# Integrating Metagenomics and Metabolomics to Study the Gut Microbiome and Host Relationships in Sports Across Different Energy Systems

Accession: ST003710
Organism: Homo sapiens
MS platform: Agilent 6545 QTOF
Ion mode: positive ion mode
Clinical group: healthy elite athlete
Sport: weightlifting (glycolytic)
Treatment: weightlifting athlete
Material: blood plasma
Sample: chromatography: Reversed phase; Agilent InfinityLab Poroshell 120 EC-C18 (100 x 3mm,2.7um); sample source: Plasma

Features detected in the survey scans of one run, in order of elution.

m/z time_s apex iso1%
396.966 1176 1.2e3 -
55.943 1177 1.8e3 -
194.118 1178 4.1e3 -
125.927 1178 1.3e3 -
86.937 1179 4.1e3 -
248.863 1179 1.2e3 -
159.874 1179 1.1e3 -
105.945 1181 2.6e3 -
98.949 1181 1.4e3 -
104.947 1181 1.2e3 -
83.930 1181 1.2e3 -
99.967 1182 7.7e3 13
88.969 1183 1.1e3 -
90.974 1185 2.2e3 -
79.007 1187 1.3e3 -
101.941 1192 1.6e3 -
87.936 1193 1.3e3 -
99.958 1194 5.4e3 -
353.266 1195 1.3e3 -
98.951 1197 1.2e3 -
170.914 1199 1.7e3 -
137.964 1201 1.3e3 -
84.938 1203 1.6e3 -
89.950 1203 1.4e3 -
71.949 1204 2.3e3 -
167.917 1204 1.5e3 -
72.954 1205 7.5e3 -
101.949 1206 1.1e3 -
80.993 1207 1.3e3 -
112.099 1210 1.2e3 -
93.984 1211 2.2e3 -
102.947 1212 1.8e3 -
90.958 1215 2.9e3 -
73.954 1216 2.3e3 -
121.064 1216 2.1e3 -
67.998 1218 1.7e3 -
218.868 1219 1.4e3 -
116.972 1224 1.5e3 -
79.005 1229 1.6e3 -
118.098 1231 1.4e3 -
79.007 1238 1.2e3 -
121.072 1247 1.3e3 -
165.055 1251 1.1e3 -
107.950 1253 2.2e3 -
73.954 1254 1.5e3 -
122.054 1255 1.3e3 -
154.919 1257 1.2e3 -
116.974 1261 1.5e3 -
57.935 1261 1.2e3 -
156.974 1262 1.5e3 -
71.950 1265 1.7e3 -
100.948 1271 1.4e3 -
88.941 1271 1.3e3 -
76.943 1272 1.2e3 -
112.100 1275 1.2e3 -
235.870 1278 1.3e3 -
118.098 1279 1.1e3 -
179.880 1287 1.5e3 -
225.132 1288 1.1e3 -
89.950 1291 1.2e3 -
67.999 1301 1.9e3 -
100.949 1302 1.2e3 -
222.113 1310 1.5e3 -
87.944 1313 1.3e3 -
